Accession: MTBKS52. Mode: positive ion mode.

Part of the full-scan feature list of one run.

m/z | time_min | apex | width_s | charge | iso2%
510.492 | 16.74 | 5.2e1 | 10 | - | -
522.498 | 16.74 | 5.2e1 | 4 | - | -
603.546 | 16.74 | 5.0e1 | 5 | - | -
702.849 | 16.74 | 3.5e1 | 2 | - | -
684.638 | 16.74 | 3.3e1 | 4 | - | -
665.668 | 16.74 | 3.3e1 | 4 | - | -
392.291 | 16.74 | 3.0e1 | 5 | - | -
146.982 | 16.74 | 3.0e1 | 3 | - | -
527.525 | 16.74 | 2.8e1 | 4 | - | -
243.939 | 16.74 | 1.8e1 | 8 | - | -
470.463 | 16.74 | 1.6e1 | 4 | - | -
628.576 | 16.75 | 5.1e1 | 6 | - | -
535.497 | 16.75 | 3.9e1 | 5 | - | -
599.536 | 16.75 | 3.1e1 | 6 | - | -
129.989 | 16.75 | 2.8e1 | 9 | - | -
481.449 | 16.75 | 1.2e1 | 6 | - | -
595.590 | 16.76 | 6.5e1 | 25 | - | -
621.594 | 16.76 | 5.7e1 | 4 | - | -
498.893 | 16.76 | 4.5e1 | 9 | - | -
549.514 | 16.76 | 4.2e1 | 5 | - | -
670.605 | 16.76 | 3.8e1 | 6 | - | -
619.441 | 16.76 | 2.6e1 | 3 | - | -
545.473 | 16.76 | 2.2e1 | 5 | - | -
974.815 | 16.76 | 1.2e1 | 5 | - | -
674.641 | 16.77 | 6.2e1 | 6 | - | -
689.644 | 16.77 | 3.9e1 | 3 | - | -
665.677 | 16.77 | 3.2e1 | 5 | - | -
698.659 | 16.77 | 3.1e1 | 7 | - | -
504.452 | 16.77 | 2.1e1 | 4 | - | -
102.089 | 16.77 | 1.5e1 | 4 | - | -
631.582 | 16.78 | 5.1e1 | 5 | - | -
600.532 | 16.78 | 4.1e1 | 5 | - | -
487.350 | 16.78 | 2.2e1 | 5 | - | -
136.022 | 16.78 | 1.8e1 | 8 | - | -
301.136 | 16.78 | 1.4e1 | 4 | - | -
642.581 | 16.79 | 5.8e1 | 3 | - | -
652.664 | 16.79 | 5.6e1 | 4 | - | -
534.491 | 16.79 | 4.9e1 | 4 | - | -
406.321 | 16.79 | 4.8e1 | 7 | - | -
537.906 | 16.79 | 2.2e1 | 4 | - | -
447.902 | 16.79 | 1.7e1 | 7 | - | -
851.741 | 16.79 | 1.1e1 | 4 | - | -
676.661 | 16.79 | 6.2e1 | 6 | - | -
579.553 | 16.79 | 6.0e1 | 13 | - | -
577.541 | 16.79 | 5.5e1 | 11 | - | -
512.502 | 16.79 | 4.5e1 | 6 | - | -
716.689 | 16.79 | 3.8e1 | 4 | - | -
146.978 | 16.79 | 3.7e1 | 7 | - | -
570.587 | 16.79 | 3.7e1 | 13 | - | -
407.328 | 16.79 | 2.3e1 | 6 | - | -
570.462 | 16.79 | 2.2e1 | 4 | - | -
497.496 | 16.79 | 1.9e1 | 5 | - | -
490.427 | 16.79 | 1.8e1 | 12 | - | -
666.826 | 16.79 | 1.7e1 | 4 | - | -
624.631 | 16.80 | 6.5e1 | 4 | - | -
556.575 | 16.80 | 2.9e1 | 4 | - | -
687.647 | 16.80 | 2.3e1 | 3 | - | -
102.082 | 16.80 | 2.0e1 | 5 | - | -
357.256 | 16.80 | 1.4e1 | 6 | - | -
563.527 | 16.81 | 5.4e1 | 6 | - | -
628.565 | 16.81 | 4.9e1 | 5 | - | -
569.580 | 16.81 | 3.7e1 | 8 | - | -
494.456 | 16.81 | 3.1e1 | 4 | - | -
487.362 | 16.81 | 2.6e1 | 5 | - | -
726.664 | 16.81 | 2.2e1 | 3 | - | -
602.560 | 16.82 | 6.7e1 | 7 | - | -
678.680 | 16.82 | 5.9e1 | 6 | - | -
644.594 | 16.82 | 5.5e1 | 7 | - | -
542.553 | 16.82 | 3.2e1 | 5 | - | -
468.432 | 16.82 | 2.1e1 | 4 | - | -
548.511 | 16.83 | 6.8e1 | 17 | - | -
588.536 | 16.83 | 6.3e1 | 10 | - | -
605.572 | 16.83 | 6.0e1 | 15 | - | -
520.476 | 16.83 | 4.7e1 | 6 | - | -
508.480 | 16.83 | 4.6e1 | 5 | - | -
537.509 | 16.83 | 4.2e1 | 6 | - | -
724.660 | 16.83 | 2.9e1 | 6 | - | -
326.874 | 16.83 | 2.0e1 | 5 | - | -
492.447 | 16.83 | 1.8e1 | 3 | - | -
146.982 | 16.84 | 4.3e1 | 9 | - | -
670.618 | 16.84 | 4.1e1 | 7 | - | -
598.519 | 16.84 | 3.8e1 | 3 | - | -
657.600 | 16.84 | 3.4e1 | 8 | - | -
547.480 | 16.84 | 3.2e1 | 5 | - | -
710.661 | 16.84 | 2.6e1 | 6 | - | -
341.271 | 16.84 | 1.9e1 | 5 | - | -
186.147 | 16.84 | 1.7e1 | 5 | - | -
855.203 | 16.84 | 1.7e1 | 4 | - | -
540.540 | 16.84 | 6.8e1 | 10 | - | -
414.262 | 16.84 | 6.4e1 | 3 | - | -
633.609 | 16.84 | 5.5e1 | 13 | - | -
546.489 | 16.84 | 4.5e1 | 10 | - | -
355.279 | 16.84 | 2.3e1 | 3 | - | -
504.457 | 16.84 | 1.7e1 | 6 | - | -
452.407 | 16.84 | 1.4e1 | 5 | - | -
707.471 | 16.84 | 1.3e1 | 5 | - | -
647.625 | 16.85 | 5.4e1 | 7 | - | -
516.444 | 16.85 | 2.9e1 | 4 | - | -
421.326 | 16.85 | 2.4e1 | 4 | - | -
495.453 | 16.85 | 2.1e1 | 6 | - | -
